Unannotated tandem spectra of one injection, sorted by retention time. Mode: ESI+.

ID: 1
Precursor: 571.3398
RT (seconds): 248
[87.044, 72]  [89.060, 511]
[122.064, 52]  [124.081, 62]
[131.070, 49]  [133.086, 999]
[134.090, 69]  [144.077, 560]
[155.101, 75]  [166.091, 484]
[175.096, 64]  [177.112, 526]
[188.104, 253]  [210.116, 190]
[221.138, 204]  [232.131, 89]
[254.143, 57]  [265.165, 69]
//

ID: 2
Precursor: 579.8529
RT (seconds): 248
[87.044, 64]  [89.060, 626]
[102.069, 127]  [124.081, 140]
[131.071, 49]  [133.086, 999]
[134.088, 58]  [144.077, 433]
[155.098, 116]  [166.091, 397]
[175.096, 60]  [177.112, 517]
[188.102, 271]  [199.125, 65]
[210.116, 157]  [221.139, 165]
[232.131, 125]  [265.167, 52]
//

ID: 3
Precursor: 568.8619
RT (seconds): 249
[87.045, 68]  [89.060, 644]
[124.082, 57]  [131.072, 61]
[133.087, 999]  [144.077, 489]
[155.100, 99]  [166.091, 553]
[175.096, 59]  [177.113, 618]
[178.116, 60]  [188.103, 250]
[199.125, 88]  [210.117, 165]
[221.139, 271]  [232.129, 81]
[265.165, 65]  [567.297, 71]
//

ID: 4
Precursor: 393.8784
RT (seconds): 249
[73.029, 144]  [80.055, 140]
[89.061, 372]  [102.068, 117]
[124.080, 74]  [133.086, 291]
[144.075, 61]  [152.057, 77]
[177.112, 370]  [189.044, 59]
[205.095, 63]  [218.099, 90]
[221.144, 68]  [233.074, 85]
[262.120, 61]  [277.100, 97]
[284.135, 64]  [393.873, 999]
//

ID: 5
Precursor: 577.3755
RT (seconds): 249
[87.045, 60]  [89.060, 450]
[102.068, 124]  [124.081, 137]
[131.070, 54]  [133.087, 999]
[144.077, 347]  [146.095, 48]
[155.101, 106]  [166.091, 342]
[175.097, 71]  [177.113, 507]
[188.104, 315]  [199.125, 107]
[210.117, 136]  [221.139, 100]
[232.130, 109]  [254.147, 56]
//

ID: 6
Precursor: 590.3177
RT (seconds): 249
[87.045, 51]  [89.060, 555]
[102.067, 42]  [124.080, 73]
[131.071, 57]  [133.086, 999]
[144.077, 443]  [155.099, 140]
[166.090, 365]  [175.097, 64]
[177.112, 531]  [178.114, 46]
[188.104, 182]  [199.126, 63]
[210.116, 84]  [221.139, 184]
[232.132, 67]  [309.190, 61]
//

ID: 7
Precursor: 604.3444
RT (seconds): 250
[89.060, 48]  [133.086, 66]
[144.077, 48]  [166.091, 44]
[177.112, 24]  [188.103, 36]
[210.117, 23]  [221.138, 13]
[232.129, 12]  [254.142, 6]
[593.341, 7]  [601.327, 29]
[601.834, 24]  [602.344, 11]
[604.336, 999]
//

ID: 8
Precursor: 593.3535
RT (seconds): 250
[89.060, 667]  [102.068, 64]
[124.080, 53]  [131.072, 71]
[133.086, 999]  [134.089, 66]
[144.077, 596]  [155.100, 76]
[166.091, 510]  [175.096, 60]
[177.113, 612]  [188.103, 361]
[199.127, 75]  [210.117, 183]
[221.140, 194]  [232.129, 106]
[265.164, 48]  [309.189, 50]
//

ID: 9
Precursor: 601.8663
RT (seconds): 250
[87.045, 48]  [89.061, 539]
[117.091, 57]  [124.082, 60]
[131.070, 57]  [133.086, 999]
[134.090, 81]  [144.077, 527]
[166.090, 676]  [177.114, 447]
[188.103, 587]  [210.117, 312]
[221.139, 186]  [232.129, 215]
[254.141, 102]  [309.193, 71]
[593.339, 77]  [593.850, 57]
//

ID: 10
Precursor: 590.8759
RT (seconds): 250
[89.060, 630]  [102.068, 60]
[124.080, 53]  [133.086, 999]
[134.091, 59]  [144.077, 397]
[155.099, 130]  [166.090, 423]
[175.097, 58]  [177.112, 572]
[188.103, 300]  [199.126, 82]
[210.117, 126]  [221.140, 247]
[232.130, 68]  [243.152, 54]
[265.165, 56]  [589.314, 70]
//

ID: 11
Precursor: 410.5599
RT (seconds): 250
[80.057, 171]  [89.061, 429]
[102.068, 247]  [133.084, 325]
[161.067, 204]  [166.089, 155]
[177.112, 750]  [188.102, 261]
[189.047, 366]  [199.096, 240]
[218.099, 179]  [233.069, 608]
[240.111, 269]  [262.128, 227]
[277.092, 240]  [365.150, 204]
[394.207, 202]  [408.884, 999]
//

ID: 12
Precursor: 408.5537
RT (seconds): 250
[89.060, 999]  [102.068, 328]
[124.082, 241]  [133.088, 859]
[137.064, 129]  [144.075, 218]
[166.089, 140]  [174.071, 173]
[177.113, 134]  [196.086, 232]
[218.094, 160]  [233.068, 211]
[240.113, 125]  [262.129, 200]
[277.100, 181]  [321.121, 256]
[331.172, 126]  [365.151, 158]
//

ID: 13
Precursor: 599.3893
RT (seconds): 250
[87.044, 70]  [89.061, 554]
[133.086, 999]  [144.077, 558]
[155.100, 132]  [166.091, 460]
[177.112, 503]  [188.104, 330]
[199.126, 82]  [210.117, 274]
[221.139, 298]  [232.130, 229]
[254.143, 99]  [265.165, 103]
[276.158, 71]  [309.189, 61]
[596.328, 104]  [597.329, 68]
//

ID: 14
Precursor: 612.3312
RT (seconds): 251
[87.044, 69]  [89.060, 527]
[102.067, 67]  [133.087, 999]
[144.077, 516]  [155.098, 95]
[166.090, 423]  [175.097, 93]
[177.113, 604]  [188.103, 222]
[199.127, 108]  [210.117, 141]
[221.139, 296]  [232.130, 128]
[243.150, 80]  [265.165, 67]
[309.191, 85]  [612.323, 131]
//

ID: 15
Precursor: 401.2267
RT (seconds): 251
[73.028, 182]  [80.055, 153]
[87.045, 76]  [89.060, 909]
[102.067, 282]  [117.097, 44]
[124.081, 251]  [131.070, 123]
[133.086, 999]  [137.063, 142]
[144.075, 103]  [146.092, 206]
[166.090, 165]  [177.112, 261]
[195.122, 63]  [221.137, 90]
[233.075, 53]  [289.697, 48]
//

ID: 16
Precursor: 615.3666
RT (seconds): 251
[87.045, 60]  [89.060, 518]
[102.068, 63]  [131.071, 50]
[133.086, 999]  [134.090, 57]
[144.077, 475]  [155.098, 98]
[166.090, 456]  [177.113, 536]
[178.115, 50]  [188.103, 280]
[199.125, 68]  [210.117, 179]
[221.140, 205]  [232.130, 98]
[254.143, 59]  [265.165, 70]
//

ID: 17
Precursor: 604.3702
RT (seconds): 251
[80.055, 59]  [87.045, 79]
[89.060, 470]  [102.068, 177]
[124.081, 171]  [131.071, 52]
[133.086, 999]  [144.077, 76]
[146.094, 94]  [155.100, 250]
[166.090, 99]  [175.097, 66]
[177.113, 560]  [188.103, 70]
[199.124, 113]  [221.139, 211]
[265.163, 74]  [601.328, 74]
//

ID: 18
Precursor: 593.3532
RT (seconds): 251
[87.045, 57]  [89.060, 466]
[102.067, 96]  [124.081, 79]
[131.070, 74]  [133.086, 999]
[134.089, 98]  [144.077, 580]
[155.099, 74]  [166.090, 399]
[177.112, 588]  [178.116, 63]
[188.102, 239]  [199.126, 78]
[210.115, 175]  [221.138, 206]
[232.130, 94]  [265.165, 102]
//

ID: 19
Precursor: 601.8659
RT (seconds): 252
[80.056, 73]  [87.045, 102]
[89.060, 615]  [102.068, 145]
[124.081, 250]  [131.072, 76]
[133.086, 999]  [134.089, 87]
[144.077, 103]  [146.095, 147]
[155.100, 253]  [166.091, 165]
[175.098, 66]  [177.112, 557]
[188.104, 121]  [199.126, 118]
[221.140, 210]  [232.129, 68]
//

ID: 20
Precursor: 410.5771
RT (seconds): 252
[73.028, 213]  [87.045, 66]
[89.061, 644]  [102.069, 178]
[117.092, 184]  [124.081, 355]
[133.086, 999]  [144.077, 247]
[155.100, 83]  [166.093, 179]
[177.112, 395]  [178.116, 91]
[196.086, 81]  [221.141, 75]
[305.159, 57]  [349.176, 70]
[393.204, 74]  [408.883, 215]
//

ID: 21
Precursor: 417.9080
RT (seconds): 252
[73.029, 123]  [80.055, 97]
[89.060, 470]  [90.063, 74]
[102.067, 113]  [122.063, 66]
[124.083, 81]  [133.086, 999]
[144.076, 157]  [152.061, 101]
[166.090, 223]  [177.113, 301]
[196.087, 66]  [210.115, 93]
[218.100, 86]  [221.143, 84]
[262.128, 73]  [416.264, 185]
//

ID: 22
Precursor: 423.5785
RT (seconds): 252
[73.029, 129]  [80.055, 83]
[89.061, 999]  [102.068, 315]
[124.082, 203]  [133.087, 679]
[134.090, 96]  [144.078, 272]
[146.093, 84]  [166.092, 157]
[168.102, 82]  [177.113, 444]
[218.100, 94]  [221.140, 213]
[233.069, 78]  [277.095, 91]
[393.207, 109]  [420.737, 149]
//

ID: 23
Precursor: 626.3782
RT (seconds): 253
[87.046, 79]  [89.062, 516]
[102.070, 114]  [124.083, 170]
[133.089, 999]  [144.080, 95]
[146.097, 90]  [155.102, 272]
[166.093, 80]  [177.116, 646]
[188.106, 105]  [199.131, 117]
[210.122, 74]  [221.143, 184]
[265.170, 61]  [623.043, 619]
[623.354, 54]  [624.046, 158]
//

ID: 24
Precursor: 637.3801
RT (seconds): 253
[87.046, 78]  [89.062, 471]
[131.073, 59]  [133.089, 999]
[134.093, 60]  [144.080, 443]
[155.102, 93]  [166.094, 464]
[177.117, 569]  [188.107, 274]
[199.130, 79]  [210.121, 263]
[221.144, 225]  [232.135, 151]
[254.149, 95]  [265.170, 86]
[309.198, 64]  [634.348, 77]
//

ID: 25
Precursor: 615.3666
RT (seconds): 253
[87.047, 84]  [89.062, 819]
[124.082, 72]  [131.073, 89]
[133.089, 999]  [134.092, 87]
[144.080, 679]  [155.102, 158]
[166.093, 450]  [177.116, 518]
[178.120, 87]  [188.107, 429]
[199.128, 89]  [210.122, 219]
[221.144, 224]  [232.136, 108]
[265.169, 113]  [309.196, 89]
//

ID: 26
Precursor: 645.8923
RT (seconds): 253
[89.063, 606]  [133.089, 999]
[144.080, 617]  [166.093, 799]
[175.100, 138]  [177.116, 689]
[188.107, 508]  [210.120, 560]
[221.143, 159]  [232.135, 351]
[254.146, 245]  [265.170, 132]
[276.164, 172]  [309.197, 103]
[637.382, 155]  [637.883, 186]
[644.024, 356]  [645.890, 582]
//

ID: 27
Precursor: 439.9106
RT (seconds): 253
[89.062, 127]  [133.089, 216]
[144.079, 111]  [166.093, 75]
[177.116, 90]  [182.065, 27]
[188.108, 44]  [210.121, 32]
[221.143, 44]  [232.133, 30]
[262.131, 27]  [277.099, 33]
[423.231, 55]  [437.244, 26]
[437.907, 804]  [438.241, 435]
[439.913, 999]
//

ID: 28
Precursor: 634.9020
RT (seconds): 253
[87.046, 57]  [89.062, 513]
[117.093, 77]  [131.074, 61]
[133.089, 999]  [134.092, 74]
[144.080, 459]  [155.101, 132]
[166.093, 485]  [177.116, 611]
[188.107, 328]  [199.132, 100]
[210.121, 246]  [221.144, 225]
[232.135, 109]  [243.155, 58]
[254.148, 62]  [265.170, 68]
//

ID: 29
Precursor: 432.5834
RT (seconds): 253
[73.030, 105]  [89.062, 655]
[102.071, 167]  [117.094, 102]
[122.066, 76]  [124.082, 144]
[131.069, 82]  [133.089, 999]
[134.094, 86]  [137.064, 161]
[144.081, 579]  [166.095, 313]
[174.075, 116]  [177.115, 557]
[188.106, 144]  [196.086, 66]
[221.145, 125]  [287.152, 88]
//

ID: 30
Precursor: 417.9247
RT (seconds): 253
[73.030, 203]  [80.057, 319]
[87.048, 102]  [89.062, 999]
[102.070, 409]  [115.080, 38]
[117.092, 54]  [124.084, 217]
[133.088, 796]  [134.091, 38]
[144.079, 77]  [146.098, 97]
[155.102, 62]  [175.098, 48]
[177.116, 276]  [188.109, 39]
[221.147, 83]  [416.272, 48]
//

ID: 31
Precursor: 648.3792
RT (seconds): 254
[87.048, 32]  [89.064, 245]
[102.072, 47]  [124.086, 74]
[131.076, 30]  [133.092, 397]
[144.083, 54]  [146.100, 40]
[155.106, 79]  [166.097, 74]
[177.119, 216]  [188.112, 62]
[199.134, 42]  [210.125, 31]
[221.147, 82]  [645.374, 30]
[646.405, 31]  [648.387, 999]
//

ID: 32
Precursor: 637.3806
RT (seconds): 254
[87.049, 79]  [89.064, 618]
[102.073, 59]  [131.077, 60]
[133.092, 999]  [134.096, 104]
[144.083, 601]  [155.106, 76]
[166.097, 449]  [177.120, 559]
[188.111, 403]  [199.132, 118]
[210.124, 173]  [221.148, 237]
[232.141, 105]  [254.151, 101]
[265.174, 80]  [309.204, 66]
//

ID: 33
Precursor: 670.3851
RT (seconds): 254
[89.064, 683]  [133.092, 999]
[144.083, 697]  [166.097, 952]
[177.120, 541]  [188.110, 794]
[210.125, 472]  [221.149, 166]
[232.138, 647]  [254.153, 466]
[265.175, 114]  [276.166, 155]
[659.407, 332]  [659.915, 201]
[660.411, 104]  [667.396, 526]
[667.919, 923]  [668.422, 581]
//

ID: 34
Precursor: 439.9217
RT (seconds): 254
[73.032, 135]  [80.059, 213]
[89.064, 976]  [90.068, 92]
[102.072, 276]  [124.085, 256]
[133.092, 999]  [144.083, 338]
[146.100, 116]  [166.097, 142]
[177.120, 439]  [221.147, 200]
[349.197, 96]  [393.226, 153]
[437.257, 112]  [437.918, 302]
[438.249, 230]  [439.921, 544]
//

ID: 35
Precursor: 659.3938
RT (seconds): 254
[87.048, 79]  [89.064, 459]
[133.092, 999]  [134.095, 59]
[144.083, 467]  [155.105, 86]
[166.097, 436]  [175.104, 61]
[177.119, 542]  [188.111, 424]
[199.134, 75]  [210.125, 206]
[221.147, 260]  [232.139, 140]
[254.153, 82]  [265.176, 96]
[309.203, 83]  [656.374, 72]
//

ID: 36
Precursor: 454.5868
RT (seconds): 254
[89.064, 211]  [122.069, 42]
[133.092, 311]  [144.084, 187]
[166.097, 162]  [177.121, 210]
[188.110, 68]  [204.082, 48]
[210.125, 55]  [221.146, 94]
[232.138, 63]  [262.138, 42]
[435.233, 43]  [437.917, 59]
[438.252, 52]  [452.926, 999]
//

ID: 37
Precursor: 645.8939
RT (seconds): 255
[87.048, 78]  [89.064, 446]
[102.073, 93]  [124.086, 157]
[131.076, 58]  [133.091, 999]
[134.095, 54]  [144.083, 97]
[146.100, 73]  [155.106, 248]
[166.097, 92]  [177.120, 508]
[188.110, 108]  [199.133, 126]
[210.126, 59]  [221.148, 224]
[265.175, 84]  [644.037, 105]
//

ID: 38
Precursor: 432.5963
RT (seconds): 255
[73.032, 277]  [80.059, 412]
[87.048, 190]  [89.064, 999]
[90.068, 69]  [102.072, 573]
[111.078, 74]  [117.095, 53]
[124.086, 312]  [131.075, 59]
[133.092, 995]  [134.094, 82]
[144.083, 112]  [155.106, 71]
[166.097, 60]  [177.120, 290]
[221.145, 76]  [327.208, 37]
//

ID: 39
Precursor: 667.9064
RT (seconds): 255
[87.048, 70]  [89.064, 605]
[133.092, 999]  [134.096, 77]
[144.083, 358]  [166.097, 567]
[175.102, 74]  [177.119, 670]
[188.111, 573]  [199.134, 109]
[210.126, 403]  [221.149, 275]
[232.138, 234]  [254.153, 213]
[276.166, 109]  [309.204, 77]
[659.406, 171]  [659.916, 121]
//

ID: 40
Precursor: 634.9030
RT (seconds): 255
[87.048, 100]  [89.064, 648]
[131.077, 46]  [133.092, 999]
[144.083, 403]  [146.098, 71]
[155.106, 97]  [166.096, 487]
[175.106, 102]  [177.120, 388]
[188.110, 328]  [199.133, 132]
[210.125, 264]  [221.151, 89]
[232.140, 150]  [243.162, 48]
[254.154, 67]  [265.176, 129]
//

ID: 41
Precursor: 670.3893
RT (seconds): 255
[89.063, 247]  [102.072, 32]
[124.085, 54]  [133.091, 389]
[134.092, 30]  [144.082, 65]
[155.105, 72]  [166.096, 71]
[177.118, 260]  [188.110, 47]
[199.132, 60]  [210.124, 35]
[221.146, 91]  [232.138, 32]
[254.151, 31]  [667.391, 41]
[667.911, 43]  [670.397, 999]
//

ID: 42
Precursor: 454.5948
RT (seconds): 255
[73.032, 107]  [80.058, 131]
[87.047, 114]  [89.063, 834]
[102.071, 259]  [124.085, 238]
[131.074, 54]  [133.091, 999]
[134.093, 68]  [144.082, 225]
[146.099, 131]  [166.096, 194]
[177.118, 444]  [188.110, 70]
[221.146, 93]  [393.225, 64]
[437.252, 86]  [452.925, 318]
//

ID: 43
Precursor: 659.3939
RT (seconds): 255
[87.048, 68]  [89.064, 448]
[117.095, 71]  [133.091, 999]
[144.082, 471]  [155.104, 83]
[166.096, 474]  [175.104, 106]
[177.118, 576]  [188.110, 396]
[199.134, 100]  [210.124, 205]
[221.147, 301]  [232.138, 192]
[254.152, 94]  [265.173, 109]
[276.165, 97]  [309.200, 68]
//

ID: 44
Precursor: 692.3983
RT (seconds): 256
[89.064, 711]  [133.091, 999]
[144.083, 690]  [166.096, 833]
[177.118, 531]  [188.109, 872]
[210.124, 780]  [221.147, 161]
[232.138, 428]  [254.152, 415]
[276.165, 211]  [309.201, 92]
[681.416, 280]  [681.923, 218]
[682.419, 122]  [689.404, 271]
[689.931, 854]  [690.433, 348]
//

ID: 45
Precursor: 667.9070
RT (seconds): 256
[87.047, 76]  [89.063, 521]
[102.071, 80]  [124.085, 98]
[131.076, 55]  [133.091, 999]
[144.082, 102]  [146.099, 91]
[155.104, 191]  [166.097, 111]
[175.104, 67]  [177.119, 512]
[188.110, 134]  [199.133, 166]
[210.122, 72]  [221.146, 191]
[243.159, 55]  [265.175, 79]
//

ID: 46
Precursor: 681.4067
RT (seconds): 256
[87.048, 62]  [89.064, 472]
[131.075, 78]  [133.091, 999]
[134.094, 53]  [144.082, 430]
[155.104, 123]  [166.096, 440]
[175.104, 96]  [177.118, 663]
[188.111, 376]  [199.132, 89]
[210.124, 318]  [221.146, 235]
[232.137, 167]  [254.152, 86]
[276.166, 82]  [678.388, 75]
//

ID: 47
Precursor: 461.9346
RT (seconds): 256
[89.063, 806]  [102.070, 127]
[124.085, 104]  [131.075, 93]
[133.091, 999]  [134.093, 81]
[137.068, 154]  [144.082, 939]
[146.099, 97]  [166.097, 541]
[177.119, 740]  [188.109, 382]
[210.124, 215]  [221.147, 244]
[232.140, 147]  [254.151, 82]
[265.173, 88]  [331.184, 92]
//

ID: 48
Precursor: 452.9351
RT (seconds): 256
[73.031, 101]  [80.058, 134]
[87.048, 99]  [89.063, 741]
[102.071, 322]  [124.085, 265]
[133.091, 999]  [134.095, 92]
[144.082, 370]  [146.098, 92]
[155.104, 63]  [166.097, 152]
[177.118, 424]  [178.123, 67]
[188.108, 75]  [221.147, 119]
[349.198, 73]  [437.250, 73]
//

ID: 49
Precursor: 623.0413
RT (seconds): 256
[331.967, 50]  [393.982, 121]
[413.987, 96]  [415.986, 123]
[456.001, 157]  [458.003, 48]
[476.010, 154]  [478.005, 335]
[540.025, 999]  [541.027, 99]
[558.036, 276]
//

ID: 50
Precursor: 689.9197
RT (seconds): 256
[89.063, 535]  [117.095, 78]
[133.091, 999]  [144.082, 436]
[166.096, 499]  [175.102, 77]
[177.119, 566]  [178.122, 88]
[188.110, 423]  [199.131, 110]
[210.124, 333]  [221.147, 206]
[232.138, 230]  [254.151, 113]
[265.177, 116]  [276.169, 80]
[681.924, 75]  [689.926, 138]
//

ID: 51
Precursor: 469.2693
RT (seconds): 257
[73.030, 146]  [80.056, 150]
[87.046, 99]  [89.062, 894]
[102.070, 262]  [124.083, 203]
[133.088, 999]  [144.079, 346]
[146.096, 107]  [155.101, 64]
[166.093, 208]  [177.115, 500]
[188.107, 95]  [221.142, 138]
[349.190, 64]  [393.217, 79]
[437.240, 81]  [467.257, 567]
//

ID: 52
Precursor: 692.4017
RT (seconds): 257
[89.062, 279]  [102.070, 50]
[117.093, 50]  [124.083, 60]
[133.088, 514]  [144.079, 62]
[146.096, 47]  [155.102, 96]
[166.093, 101]  [177.115, 363]
[188.106, 63]  [199.128, 73]
[210.119, 61]  [221.142, 163]
[265.167, 58]  [689.911, 75]
[690.417, 59]  [692.397, 999]
//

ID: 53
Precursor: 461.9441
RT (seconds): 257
[73.030, 149]  [80.056, 244]
[87.046, 66]  [89.061, 766]
[90.065, 33]  [102.069, 435]
[124.083, 277]  [131.072, 74]
[133.088, 999]  [134.092, 44]
[144.080, 137]  [146.095, 82]
[155.101, 99]  [166.092, 87]
[175.095, 31]  [177.115, 393]
[188.106, 66]  [221.142, 69]
//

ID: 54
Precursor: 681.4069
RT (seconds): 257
[87.046, 98]  [89.061, 740]
[133.088, 999]  [134.092, 116]
[144.080, 384]  [155.102, 112]
[166.093, 490]  [175.098, 100]
[177.115, 700]  [188.107, 503]
[199.127, 80]  [210.119, 279]
[221.142, 253]  [232.131, 175]
[243.157, 90]  [254.146, 105]
[265.169, 127]  [309.195, 83]
//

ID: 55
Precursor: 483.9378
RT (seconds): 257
[89.061, 80]  [122.066, 9]
[133.088, 75]  [144.079, 70]
[166.093, 58]  [177.115, 52]
[188.106, 31]  [210.118, 17]
[221.140, 17]  [232.131, 13]
[254.145, 10]  [331.180, 10]
[481.931, 298]  [482.266, 223]
[483.937, 999]
//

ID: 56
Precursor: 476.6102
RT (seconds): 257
[89.062, 757]  [102.069, 114]
[124.083, 98]  [131.071, 55]
[133.088, 999]  [134.091, 61]
[137.066, 106]  [144.080, 714]
[166.093, 562]  [174.075, 62]
[177.115, 548]  [178.119, 50]
[188.106, 331]  [210.120, 133]
[221.142, 220]  [232.133, 159]
[254.147, 59]  [265.167, 81]
//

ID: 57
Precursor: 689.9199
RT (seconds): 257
[87.046, 112]  [89.062, 541]
[102.069, 162]  [117.093, 82]
[124.082, 149]  [133.088, 999]
[144.079, 130]  [146.096, 119]
[155.102, 281]  [166.093, 130]
[177.115, 752]  [188.107, 143]
[199.130, 170]  [210.120, 90]
[221.141, 319]  [254.146, 90]
[265.169, 104]  [309.194, 81]
//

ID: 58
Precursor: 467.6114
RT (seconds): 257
[73.031, 98]  [80.056, 158]
[87.047, 99]  [89.061, 798]
[102.069, 212]  [124.083, 245]
[131.073, 49]  [133.088, 999]
[144.079, 311]  [146.096, 125]
[155.101, 94]  [166.092, 188]
[177.115, 438]  [188.105, 79]
[221.141, 109]  [349.188, 39]
[393.215, 64]  [437.241, 49]
//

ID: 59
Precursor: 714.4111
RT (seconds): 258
[87.046, 21]  [89.062, 77]
[133.088, 126]  [144.080, 54]
[166.093, 73]  [177.115, 80]
[188.105, 76]  [210.120, 56]
[221.146, 17]  [232.133, 48]
[254.148, 34]  [276.160, 31]
[703.423, 32]  [704.419, 16]
[711.405, 28]  [711.929, 84]
[712.433, 58]  [714.410, 999]
//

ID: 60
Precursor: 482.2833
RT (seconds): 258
[73.030, 91]  [89.062, 635]
[102.069, 161]  [122.066, 86]
[124.082, 150]  [131.072, 101]
[133.088, 999]  [134.092, 75]
[144.079, 679]  [146.098, 79]
[166.092, 413]  [177.115, 616]
[188.105, 186]  [210.119, 124]
[221.143, 189]  [232.134, 75]
[265.170, 86]
//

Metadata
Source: Homo sapiens
Mass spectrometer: maXis
Study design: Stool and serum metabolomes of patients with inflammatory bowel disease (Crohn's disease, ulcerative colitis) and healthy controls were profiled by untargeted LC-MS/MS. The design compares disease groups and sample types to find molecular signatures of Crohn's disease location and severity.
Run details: clinical group: Crohn's disease; material: feces
Data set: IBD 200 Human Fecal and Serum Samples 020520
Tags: human, fecal, IBD
MassIVE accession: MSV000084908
